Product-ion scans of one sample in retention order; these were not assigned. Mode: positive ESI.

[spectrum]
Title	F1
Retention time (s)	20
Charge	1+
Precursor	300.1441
Ion m/z, Intensity
282.3517, 100
283.1710, 77
197.1884, 45
242.0933, 32
168.0134, 24
254.2701, 20
214.9157, 19
97.1082, 19
205.1188, 16
243.0925, 15
265.2628, 15
241.0956, 15
212.0294, 15
264.1530, 14
272.2623, 14
195.0969, 13
213.2541, 11
111.0954, 10

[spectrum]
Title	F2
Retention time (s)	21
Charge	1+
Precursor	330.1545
Ion m/z, Intensity
207.0923, 100
186.0159, 86
302.8541, 38
320.9098, 30
258.1912, 29
313.0667, 28
272.1718, 22
144.9041, 19
197.0347, 14
311.9495, 11
165.0016, 8
311.0662, 8
269.9510, 8
269.1989, 7
273.0285, 5
255.2568, 5
266.8962, 5
254.0668, 4

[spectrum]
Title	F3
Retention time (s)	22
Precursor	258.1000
Ion m/z, Intensity
241.1864, 100
240.2182, 47
198.1698, 27
199.0336, 20
121.8401, 13
186.0534, 9
167.9191, 8
115.9648, 8
216.2671, 7
217.1175, 6
128.0797, 6
231.0154, 6
111.0831, 6
226.0625, 6
142.8352, 4
239.1255, 4
147.0851, 4
106.0394, 3

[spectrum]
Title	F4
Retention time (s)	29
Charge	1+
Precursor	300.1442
Ion m/z, Intensity
283.1507, 100
282.2397, 49
259.0604, 19
241.1648, 10
256.2443, 8
168.0393, 8
205.1335, 6
149.0973, 5
237.1410, 5
128.1349, 5
247.2672, 4
210.0845, 4
252.1880, 3
80.0479, 3

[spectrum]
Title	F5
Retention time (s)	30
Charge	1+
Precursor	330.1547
Ion m/z, Intensity
207.1732, 100
186.1278, 41
302.9433, 36
313.2014, 21
145.0987, 19
312.0898, 8
258.1672, 7
272.3157, 7
320.9210, 6
116.0817, 5
213.2294, 5
311.1724, 5
251.1924, 4
165.1176, 4
253.1541, 4
269.0155, 3
193.1972, 3

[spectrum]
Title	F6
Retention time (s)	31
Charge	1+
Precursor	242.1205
Ion m/z, Intensity
224.1077, 100
182.0581, 70
200.0616, 35
225.2343, 30
200.9455, 25
199.2005, 14
214.1838, 14
98.0752, 14
184.1042, 12
207.0363, 10
88.0899, 10
137.0595, 9
225.9362, 9
121.0306, 8
161.0698, 8
197.1314, 8
186.1620, 7
83.0523, 7

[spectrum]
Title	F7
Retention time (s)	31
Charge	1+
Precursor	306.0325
Ion m/z, Intensity
306.0326, 100
138.9927, 37
120.9820, 13
148.9882, 10
265.9903, 8
275.9861, 2
288.0220, 1
247.9784, 1

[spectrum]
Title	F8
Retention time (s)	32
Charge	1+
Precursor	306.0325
Ion m/z, Intensity
278.9659, 100
289.0495, 42
278.3040, 36
288.0970, 30
287.1776, 26
218.7815, 21
270.0089, 17
267.8629, 14
246.2237, 11
183.8205, 11
221.1997, 10
247.9136, 8
264.0122, 8
138.9195, 8
207.1140, 8
231.1246, 7
121.0578, 7
127.0157, 7

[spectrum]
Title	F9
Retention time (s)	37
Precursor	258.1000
Ion m/z, Intensity
239.9532, 100
241.0460, 85
184.0184, 29
199.1425, 29
195.0166, 17
171.1071, 16
213.0789, 15
226.1827, 14
196.9045, 14
217.0303, 13
230.0477, 12
214.2149, 11
168.0070, 8
190.1408, 8
185.2090, 8
173.1242, 8
182.0609, 7
106.0552, 7

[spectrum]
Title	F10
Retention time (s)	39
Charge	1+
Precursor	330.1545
Ion m/z, Intensity
207.0707, 100
186.1057, 47
302.8705, 28
145.0771, 16
313.1471, 15
320.9528, 11
258.1492, 10
272.2436, 9
123.9945, 8
311.1985, 7
255.1410, 6
270.1337, 5
312.1294, 5
295.2730, 5
271.2042, 5
187.1605, 4
288.3066, 4
268.8715, 4

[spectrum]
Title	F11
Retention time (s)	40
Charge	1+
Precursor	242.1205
Ion m/z, Intensity
224.1060, 100
182.0486, 74
225.2049, 71
200.9026, 32
196.2177, 30
200.1782, 28
158.0243, 17
106.1231, 16
153.1843, 13
127.1429, 12
183.0909, 11
96.0333, 10
142.0872, 10
205.2605, 9
172.0564, 7
214.2666, 5
123.1212, 4
218.8438, 3

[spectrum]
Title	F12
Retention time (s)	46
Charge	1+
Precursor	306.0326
Ion m/z, Intensity
306.0326, 100
138.9927, 36
120.9820, 13
148.9882, 10
265.9903, 8
275.9856, 2
288.0224, 2
247.9789, 2

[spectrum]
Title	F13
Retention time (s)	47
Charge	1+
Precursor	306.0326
Ion m/z, Intensity
278.9020, 100
288.2729, 77
289.2077, 44
260.2674, 21
269.9968, 20
220.8840, 18
164.0558, 14
242.9984, 11
248.1674, 10
230.0964, 9
193.1915, 7
268.0471, 6
234.0449, 6
222.2043, 5
207.1373, 5
210.1722, 5
227.2238, 5
265.0257, 4

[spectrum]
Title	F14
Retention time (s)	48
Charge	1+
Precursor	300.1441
Ion m/z, Intensity
283.1245, 100
282.1574, 88
300.1400, 29
239.9931, 26
244.1242, 21
267.0630, 19
241.1169, 15
264.1765, 13
265.1892, 12
181.8687, 11
199.0850, 10
211.0307, 9
266.1320, 9
202.0214, 9
258.0074, 8
232.9043, 7
273.2254, 6
219.0133, 6

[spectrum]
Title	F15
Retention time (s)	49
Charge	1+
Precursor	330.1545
Ion m/z, Intensity
207.1024, 100
186.0435, 61
302.9087, 19
313.2109, 15
320.8523, 13
258.2092, 12
145.0768, 12
312.2898, 10
272.2842, 7
187.0459, 7
165.1441, 5
270.0142, 5
307.8979, 5
181.1260, 4
298.0460, 4
244.8854, 3
73.0856, 3
284.2054, 3

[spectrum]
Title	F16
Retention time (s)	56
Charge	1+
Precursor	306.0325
Ion m/z, Intensity
306.0330, 100
138.9928, 36
120.9821, 12
148.9885, 10
265.9907, 8
275.9859, 2
288.0228, 2
247.9795, 2

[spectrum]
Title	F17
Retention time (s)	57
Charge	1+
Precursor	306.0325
Ion m/z, Intensity
288.9768, 100
278.9827, 75
288.0645, 66
221.0924, 35
248.1941, 34
269.9288, 23
303.9366, 18
268.0555, 15
243.1511, 13
177.0780, 13
264.1873, 12
169.0684, 12
193.0107, 11
178.1530, 10
271.1388, 10
164.1129, 9
179.2234, 9
272.0137, 9

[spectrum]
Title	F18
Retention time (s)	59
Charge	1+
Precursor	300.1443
Ion m/z, Intensity
283.1447, 100
282.1651, 79
240.0805, 29
257.1502, 16
254.0164, 14
174.0304, 11
256.0396, 11
246.1112, 10
137.0368, 10
242.2410, 10
276.0050, 8
255.1342, 7
277.0314, 7
106.9241, 7
268.2347, 7
88.0903, 7
105.0885, 6
291.2619, 5

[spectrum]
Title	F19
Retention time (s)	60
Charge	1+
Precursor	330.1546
Ion m/z, Intensity
207.0317, 100
186.1031, 31
302.7988, 22
320.9079, 16
313.2051, 11
145.0838, 10
258.0859, 9
312.1672, 6
187.0978, 6
271.1493, 4
288.2088, 4
311.1448, 4
207.7870, 4
272.1428, 4
252.2899, 4
269.2855, 3
256.1054, 3

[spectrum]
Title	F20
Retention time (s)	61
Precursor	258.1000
Ion m/z, Intensity
241.2162, 100
199.1574, 33
198.1964, 32
186.0992, 24
200.0917, 23
226.1723, 19
216.8791, 17
224.2610, 17
183.1151, 16
141.0236, 16
221.1726, 16
174.1880, 12
223.1096, 11
193.1693, 11
129.1657, 11
167.9818, 10
169.1667, 10
111.0302, 9

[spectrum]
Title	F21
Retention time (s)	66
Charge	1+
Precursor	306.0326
Ion m/z, Intensity
306.0328, 100
138.9928, 37
120.9821, 12
148.9884, 10
265.9905, 8
275.9863, 2
288.0227, 2
247.9789, 1

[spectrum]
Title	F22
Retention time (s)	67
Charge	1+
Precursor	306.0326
Ion m/z, Intensity
278.9727, 100
288.2412, 55
289.2198, 53
270.0512, 27
259.2739, 23
243.1081, 20
194.1637, 16
261.1017, 14
265.2129, 13
268.1885, 10
278.1107, 10
133.0693, 9
209.2244, 9
152.1683, 8
243.9182, 8
262.1169, 7
246.2304, 6
176.1243, 6

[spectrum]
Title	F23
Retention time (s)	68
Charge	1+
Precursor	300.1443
Ion m/z, Intensity
283.1112, 100
254.0240, 38
282.0822, 29
280.1841, 19
128.0522, 14
172.0778, 14
106.1137, 14
111.0097, 12
197.1076, 12
268.1412, 11
168.0021, 10
281.2295, 10
242.0169, 7
269.9324, 7
241.0734, 7
243.0110, 7
222.2555, 7
182.9946, 6

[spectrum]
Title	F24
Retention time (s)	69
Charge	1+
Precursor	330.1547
Ion m/z, Intensity
207.0634, 100
185.9806, 35
302.7771, 28
320.7591, 16
145.0797, 12
258.0992, 12
272.1343, 10
312.1230, 9
295.1887, 7
313.1542, 6
165.1395, 4
187.1121, 4
289.2258, 3
311.1948, 3
124.0059, 3
244.9231, 3
255.1614, 3
253.1102, 3

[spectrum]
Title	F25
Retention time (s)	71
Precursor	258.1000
Ion m/z, Intensity
241.2019, 100
186.0411, 17
227.2716, 16
199.1506, 16
202.1147, 13
240.2927, 12
243.2308, 7
138.0975, 6
215.9991, 6
239.1580, 6
222.2126, 5
190.1067, 5
128.1369, 4
157.1842, 4
213.0520, 4
109.9669, 4
140.1530, 4
201.1911, 4

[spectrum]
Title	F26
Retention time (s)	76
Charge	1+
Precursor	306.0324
Ion m/z, Intensity
306.0327, 100
138.9927, 36
120.9820, 13
148.9883, 10
265.9904, 8
275.9865, 2
247.9787, 2
288.0222, 1

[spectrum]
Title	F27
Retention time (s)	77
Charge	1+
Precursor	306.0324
Ion m/z, Intensity
278.8846, 100
287.9378, 71
289.1741, 54
246.1521, 14
247.1562, 13
271.1645, 10
262.1967, 9
264.1576, 9
261.1587, 9
221.0746, 8
161.1342, 8
148.1938, 7
179.0824, 7
181.0523, 7
177.0990, 6
187.0587, 5
283.2561, 5
207.9305, 5

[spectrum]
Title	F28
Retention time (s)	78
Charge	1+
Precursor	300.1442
Ion m/z, Intensity
282.1436, 100
283.1670, 62
254.1958, 14
242.0984, 14
241.0197, 12
209.0488, 10
165.1104, 9
271.0603, 8
115.0761, 8
123.0017, 7
265.1248, 6
272.0643, 6
121.9507, 6
235.1494, 5
114.0172, 5
92.9740, 5
266.9278, 4
269.8687, 3

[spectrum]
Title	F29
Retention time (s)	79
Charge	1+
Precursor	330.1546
Ion m/z, Intensity
207.2088, 100
186.0030, 36
302.8134, 26
313.1642, 23
330.1537, 18
145.0254, 12
272.2212, 11
321.0175, 10
312.2442, 10
258.1510, 7
73.0939, 6
244.8141, 5
186.9536, 4
253.9798, 4
197.0980, 3
285.7173, 3
269.2935, 3
206.1194, 3

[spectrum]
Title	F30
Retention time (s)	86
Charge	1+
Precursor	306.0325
Ion m/z, Intensity
306.0328, 100
138.9928, 36
120.9821, 13
148.9884, 9
265.9906, 8
275.9859, 2
288.0226, 1
247.9788, 1

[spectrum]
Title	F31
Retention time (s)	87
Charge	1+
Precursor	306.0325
Ion m/z, Intensity
278.8365, 100
288.2004, 72
289.1913, 40
243.0528, 29
287.2998, 20
244.1536, 19
144.9716, 17
248.0485, 17
260.2454, 17
269.2552, 14
261.0887, 14
255.0895, 13
264.1610, 12
169.1351, 12
191.1823, 12
221.0995, 12
262.0450, 11
253.0798, 10

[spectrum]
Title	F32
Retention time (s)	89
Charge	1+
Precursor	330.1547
Ion m/z, Intensity
207.0235, 100
185.9097, 50
302.8859, 34
312.3407, 15
320.8137, 14
272.1661, 8
313.2011, 8
145.1371, 7
311.6612, 7
258.0340, 6
295.0872, 6
205.9447, 6
255.2341, 6
269.9509, 6
253.1407, 5
72.9850, 5
288.0589, 5
269.1603, 5

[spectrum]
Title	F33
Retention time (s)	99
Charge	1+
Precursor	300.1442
Ion m/z, Intensity
282.2738, 100
283.2315, 79
179.8687, 24
256.2986, 19
259.0738, 18
240.1707, 18
272.0638, 14
283.8650, 14
258.3130, 11
269.1781, 9
168.0721, 7
99.0261, 7
241.2575, 6
268.1800, 6
222.1048, 6
259.9932, 5
263.9700, 5
191.2207, 4

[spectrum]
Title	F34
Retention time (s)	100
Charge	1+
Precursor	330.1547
Ion m/z, Intensity
207.1023, 100
186.0583, 33
302.8082, 22
313.2523, 21
145.1552, 15
312.2007, 13
271.2026, 10
258.0445, 10
206.1625, 10
311.3186, 7
255.1993, 6
320.8936, 5
165.1305, 5
269.8766, 5
272.3191, 5
128.9339, 4
213.0306, 4
186.9189, 4

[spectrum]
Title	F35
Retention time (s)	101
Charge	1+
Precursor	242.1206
Ion m/z, Intensity
224.2018, 100
182.0555, 57
200.8891, 44
225.1734, 24
214.0675, 16
149.1279, 10
213.1409, 10
185.0677, 9
99.0139, 8
205.2166, 8
113.1339, 7
186.0779, 6
207.1696, 6
197.8740, 5
196.0097, 5
194.0028, 5
181.0644, 4
199.2504, 3

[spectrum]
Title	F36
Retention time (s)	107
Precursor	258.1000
Ion m/z, Intensity
241.1499, 100
240.1789, 38
223.0749, 24
183.0693, 17
215.1339, 14
199.2030, 13
186.1080, 13
189.8848, 12
157.9558, 9
127.0998, 7
215.9778, 6
230.7497, 6
200.1111, 6
128.1169, 5
176.9834, 4
181.0552, 4
110.9509, 3

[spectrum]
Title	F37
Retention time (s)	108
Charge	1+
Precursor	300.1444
Ion m/z, Intensity
282.2503, 100
283.2069, 96
264.0518, 35
242.1636, 24
240.1768, 17
236.9409, 15
255.1886, 14
106.0997, 13
254.1958, 12
273.6944, 10
168.0886, 7
136.9514, 6
209.0469, 5
111.0060, 4
269.1798, 4
156.8198, 3
123.0041, 3

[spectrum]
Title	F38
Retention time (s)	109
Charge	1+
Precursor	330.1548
Ion m/z, Intensity
207.0475, 100
186.0366, 63
313.1574, 23
302.8383, 20
320.8822, 15
144.9826, 11
312.2547, 10
269.9124, 8
271.9407, 7
187.1734, 6
256.1187, 6
165.1823, 5
267.0998, 4
311.3512, 4
284.1335, 4
193.1695, 4
273.7010, 4
258.1507, 3

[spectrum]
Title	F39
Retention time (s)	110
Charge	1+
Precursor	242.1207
Ion m/z, Intensity
224.1685, 100
196.1494, 48
225.1729, 40
182.1253, 31
223.1702, 27
169.2094, 20
196.9109, 17
200.9780, 16
200.0782, 16
85.0282, 16
154.8820, 15
157.0015, 15
213.9151, 12
206.0963, 10
113.0523, 10
179.1654, 9
135.0980, 7
152.9945, 6

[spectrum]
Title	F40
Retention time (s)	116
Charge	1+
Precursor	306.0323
Ion m/z, Intensity
306.0327, 100
138.9927, 34
120.9820, 13
148.9883, 8
265.9904, 8
275.9861, 2
288.0225, 2
247.9785, 1

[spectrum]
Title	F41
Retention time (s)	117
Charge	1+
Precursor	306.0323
Ion m/z, Intensity
278.8955, 100
288.0544, 84
289.1278, 81
270.0570, 47
250.1351, 34
287.1595, 24
249.2465, 21
243.0109, 19
248.0800, 18
268.0071, 16
93.0615, 14
264.0825, 13
152.0595, 12
220.9825, 11
149.1144, 11
264.8513, 11
177.0301, 10
206.2150, 10

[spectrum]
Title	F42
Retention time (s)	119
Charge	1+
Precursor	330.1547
Ion m/z, Intensity
207.0592, 100
186.0251, 40
302.9044, 24
320.8832, 22
313.2025, 12
272.1945, 11
295.2342, 9
312.2953, 8
270.1528, 8
311.3097, 7
144.9951, 5
165.1059, 5
283.1929, 5
123.0898, 5
258.0729, 5
245.1279, 4
252.0746, 4
186.8117, 4

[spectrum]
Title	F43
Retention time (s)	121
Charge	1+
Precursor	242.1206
Ion m/z, Intensity
224.2359, 100
225.0339, 29
201.0331, 20
184.1815, 10
199.2487, 7
190.1286, 6
223.2018, 6
106.0782, 6
206.2421, 5
156.1092, 5
163.0696, 4
197.1344, 3
98.1191, 3

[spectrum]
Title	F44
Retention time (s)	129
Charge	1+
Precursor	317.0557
Ion m/z, Intensity
271.1538, 100
299.0699, 87
289.0496, 70
256.2861, 27
290.0605, 11
300.0312, 8
276.0798, 5
298.1640, 4
294.0551, 4
308.7165, 3
258.1355, 3
255.2249, 3
271.9928, 3

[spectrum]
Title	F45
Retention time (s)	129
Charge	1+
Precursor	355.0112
Ion m/z, Intensity
309.1391, 100
337.0808, 86
294.9742, 60
293.0482, 26
247.2083, 18
311.1901, 17
345.9900, 12
327.9170, 11
231.1744, 9
296.0441, 7
310.1561, 7
275.2122, 6
338.1616, 5
225.2007, 5
251.0468, 5
267.0856, 5
313.1270, 4
314.0651, 4

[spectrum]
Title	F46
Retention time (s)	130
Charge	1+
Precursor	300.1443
Ion m/z, Intensity
283.1800, 100
282.1416, 85
256.0816, 62
227.1384, 34
167.9909, 28
272.0816, 26
257.0203, 24
226.1196, 16
269.2576, 14
112.1096, 14
105.9732, 13
241.0105, 13
169.0770, 12
240.1441, 11
242.2174, 11
198.1573, 10
268.1666, 10
239.2746, 9

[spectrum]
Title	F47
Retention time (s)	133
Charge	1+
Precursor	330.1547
Ion m/z, Intensity
207.0212, 100
186.0855, 44
313.0872, 20
312.1442, 11
311.2594, 10
284.2492, 7
297.9580, 6
258.1571, 6
165.0107, 5
272.2017, 5
145.0025, 5
269.0874, 5
209.9228, 4
73.0006, 4
153.0937, 4
285.2705, 4
187.0453, 3
271.1451, 3

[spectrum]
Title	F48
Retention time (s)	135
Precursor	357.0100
Ion m/z, Intensity
315.9809, 100
357.0082, 74
333.9916, 15
296.9871, 13
311.0029, 9
247.0927, 8
252.0192, 8

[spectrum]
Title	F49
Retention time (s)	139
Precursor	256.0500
Ion m/z, Intensity
190.1015, 100
238.1157, 79
237.0178, 62
188.0246, 46
158.0192, 40
147.1090, 36
157.0525, 36
156.1482, 28
191.1019, 26
148.1333, 24
196.1649, 23
195.0616, 22
189.2021, 20
192.1379, 11
236.2678, 7
193.9356, 6
109.0542, 5
161.0796, 4

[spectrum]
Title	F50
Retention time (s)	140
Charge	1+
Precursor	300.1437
Ion m/z, Intensity
283.0865, 100
197.9164, 100
256.0657, 98
282.1787, 42
272.1911, 22
215.0101, 22
238.0464, 12
199.0082, 12
255.1572, 9
199.9030, 9
240.0904, 9
285.0228, 8
264.7558, 8
110.0576, 6
268.1469, 6
241.1330, 5
88.1070, 5
239.1201, 5

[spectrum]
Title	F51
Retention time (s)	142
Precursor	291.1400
Ion m/z, Intensity
258.9968, 100
213.0247, 78
273.0745, 23
164.9572, 22
126.9107, 13

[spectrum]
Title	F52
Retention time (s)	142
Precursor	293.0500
Ion m/z, Intensity
215.0237, 100
261.0365, 98
275.0579, 56
197.0332, 44
243.0507, 19
160.0009, 4

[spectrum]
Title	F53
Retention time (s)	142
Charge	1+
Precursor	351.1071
Ion m/z, Intensity
171.1200, 100
192.0956, 43
193.1018, 34
172.1232, 22
210.1290, 22
211.1337, 18
183.0410, 18
164.1229, 16
163.1170, 14
245.0787, 13
127.0154, 12
115.0936, 12
191.0896, 11
227.0668, 11
143.0878, 9
133.1040, 8
142.9546, 6
304.3142, 6

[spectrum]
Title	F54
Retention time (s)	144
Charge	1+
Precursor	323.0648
Ion m/z, Intensity
245.0967, 100
291.0461, 65
305.0761, 36
227.0657, 29
197.0552, 25
273.0485, 16

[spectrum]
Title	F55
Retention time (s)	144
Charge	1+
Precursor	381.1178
Ion m/z, Intensity
323.0708, 100
363.3143, 29
349.1807, 9
321.2061, 8
321.8426, 5
364.1330, 4
348.1665, 4
317.0923, 4
283.1738, 3
335.2281, 3

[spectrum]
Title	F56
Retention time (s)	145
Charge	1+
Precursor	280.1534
Ion m/z, Intensity
221.0769, 100
85.0113, 33
206.1484, 18
149.0127, 6
262.0043, 6
205.0818, 6
104.0934, 5
150.0827, 3

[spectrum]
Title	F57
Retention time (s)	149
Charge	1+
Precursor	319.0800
Ion m/z, Intensity
97.9681, 100
291.8262, 100
119.9287, 91
305.2817, 91

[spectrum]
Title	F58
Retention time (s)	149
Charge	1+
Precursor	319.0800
Ion m/z, Intensity
301.1681, 100
257.2875, 65
277.0757, 46
302.1414, 39
191.0676, 37
283.2343, 34
154.1176, 34
286.1232, 30
193.2365, 28
198.1319, 27
287.2363, 26
237.2212, 26
194.0836, 23
182.9902, 20
151.0071, 18
303.1486, 17
189.0931, 15
299.2759, 15

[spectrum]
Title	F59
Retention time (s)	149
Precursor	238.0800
Ion m/z, Intensity
238.0785, 100
169.0459, 12
118.9866, 1
141.0513, 1
127.0350, 1

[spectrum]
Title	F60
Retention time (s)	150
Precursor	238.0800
Ion m/z, Intensity
220.1657, 100
168.8938, 77
205.1610, 68
206.0930, 62
104.0719, 50
221.1747, 48
123.1068, 32
118.9966, 29
174.0851, 19
196.0804, 14
81.0069, 12
202.0318, 11
176.1411, 10
146.1735, 8
141.1737, 8
131.0341, 7
219.0536, 6
195.2291, 5

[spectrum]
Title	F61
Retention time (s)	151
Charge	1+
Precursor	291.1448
Ion m/z, Intensity
259.1110, 100
213.1092, 67
164.9951, 20
273.0417, 16
126.9922, 12
234.2702, 5
179.1839, 4
195.0902, 3
209.1020, 3

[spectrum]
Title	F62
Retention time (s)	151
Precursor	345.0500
Ion m/z, Intensity
312.9249, 100
328.2531, 17
327.0198, 9
263.0273, 8
284.1123, 6
271.3366, 6
211.0945, 4
311.1285, 3
249.0722, 3
227.1461, 3

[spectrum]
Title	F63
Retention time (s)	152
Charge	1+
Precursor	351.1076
Ion m/z, Intensity
333.2514, 100
218.0466, 86
293.0811, 71
172.1565, 66
309.0654, 57
171.0750, 53
332.3737, 45
291.9200, 42
291.2011, 41
219.1287, 38
211.1599, 37
210.1161, 34
269.0178, 31
193.1814, 25
305.1474, 23
245.0431, 17
257.0995, 14
88.0531, 13

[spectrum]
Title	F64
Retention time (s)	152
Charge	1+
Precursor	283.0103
Ion m/z, Intensity
133.0031, 100
177.0657, 96
89.0775, 56
265.2022, 33
239.0852, 28
195.1318, 27
251.1753, 14
223.1772, 9
221.1708, 8
168.9473, 6
197.2258, 5
225.1267, 4
255.2758, 4
167.2016, 4
247.0241, 4
199.0250, 3
139.1808, 3
219.1201, 3

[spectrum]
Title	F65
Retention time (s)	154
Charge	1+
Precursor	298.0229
Ion m/z, Intensity
202.0639, 100
266.1790, 17
280.2531, 15
176.1499, 13
281.1021, 11
240.2065, 8
279.1428, 8
256.1205, 8
215.8980, 8
110.8427, 5
159.9162, 4
203.0024, 3
213.0176, 3
257.0258, 3

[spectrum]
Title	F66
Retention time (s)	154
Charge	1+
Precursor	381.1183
Ion m/z, Intensity
299.0258, 100
281.0931, 35
202.9939, 19
307.0727, 16
298.0228, 15
201.9910, 14
381.1159, 10
209.0784, 5
217.0813, 5
245.0818, 5
221.9995, 4
112.9182, 4
125.8424, 4
286.9247, 4
143.1485, 4
313.2975, 3

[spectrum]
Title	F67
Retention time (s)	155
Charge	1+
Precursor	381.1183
Ion m/z, Intensity
299.0440, 100
323.0809, 84
363.2323, 29
297.9930, 21
349.1225, 18
281.1355, 10
321.3279, 9
251.2714, 9
323.7290, 8
267.1298, 6
223.2507, 5
279.3235, 5
364.2910, 4
335.3675, 4
345.2817, 4
245.0112, 4
216.9987, 4
167.0208, 3

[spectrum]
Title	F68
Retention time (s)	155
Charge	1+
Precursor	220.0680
Ion m/z, Intensity
203.1319, 100
187.8488, 54
178.0493, 35
140.0984, 28
187.1356, 26
202.0501, 22
163.0860, 15
136.9821, 14
134.0230, 14
184.9590, 13
139.0288, 7
136.1707, 7
81.0444, 5

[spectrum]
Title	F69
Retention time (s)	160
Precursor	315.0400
Ion m/z, Intensity
282.9890, 100
187.1106, 18
297.0754, 14
254.2333, 9
255.1671, 5
219.0275, 4
269.1565, 4
287.0921, 3
233.1605, 3

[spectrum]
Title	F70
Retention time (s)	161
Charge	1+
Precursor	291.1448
Ion m/z, Intensity
209.0314, 100
259.0586, 48
126.9662, 20
213.0739, 19
165.1352, 18
140.8977, 10
168.0713, 6
249.0189, 6
195.0245, 6
274.2275, 5

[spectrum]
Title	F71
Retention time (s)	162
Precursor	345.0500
Ion m/z, Intensity
313.1161, 100
263.0926, 51
271.1307, 18
328.3144, 5
285.1636, 5
327.3791, 5
213.0949, 5
123.0097, 4
219.2148, 4
301.0283, 3

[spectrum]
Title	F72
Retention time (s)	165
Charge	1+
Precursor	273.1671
Ion m/z, Intensity
241.2146, 100
255.1171, 98
245.1157, 98
198.1303, 75
146.9838, 73
161.0971, 68
186.0526, 66
191.0890, 44
209.1704, 42
187.0520, 31
177.0041, 31
213.1616, 30
256.1797, 26
125.0191, 22
200.2568, 22
227.2785, 20
185.1553, 20
141.0784, 18

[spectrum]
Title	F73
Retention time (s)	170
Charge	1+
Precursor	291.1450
Ion m/z, Intensity
273.2862, 100
259.1269, 77
213.1245, 70
245.1079, 51
230.2151, 48
208.9957, 28
231.2682, 26
203.1389, 21
147.8795, 21
122.1452, 19
205.0458, 18
173.2048, 14
141.1740, 14
263.2298, 12
268.0074, 12
271.8628, 12
260.1049, 11
258.2489, 11

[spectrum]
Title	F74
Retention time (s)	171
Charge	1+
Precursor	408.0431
Ion m/z, Intensity
389.3987, 100
390.4133, 65
367.0640, 56
391.3192, 43
376.2571, 34
310.1386, 33
321.2202, 31
323.0949, 26
341.3556, 21
318.1854, 19
345.1729, 18
347.3412, 17
342.3256, 15
319.3727, 15
349.3315, 13
348.0783, 13
385.1561, 12
326.2005, 11

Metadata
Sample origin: Homo sapiens
MS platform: LTQ Velos ETD
Material: blood plasma
Method: LC-MS/MS lipidomics positive mode
Clinical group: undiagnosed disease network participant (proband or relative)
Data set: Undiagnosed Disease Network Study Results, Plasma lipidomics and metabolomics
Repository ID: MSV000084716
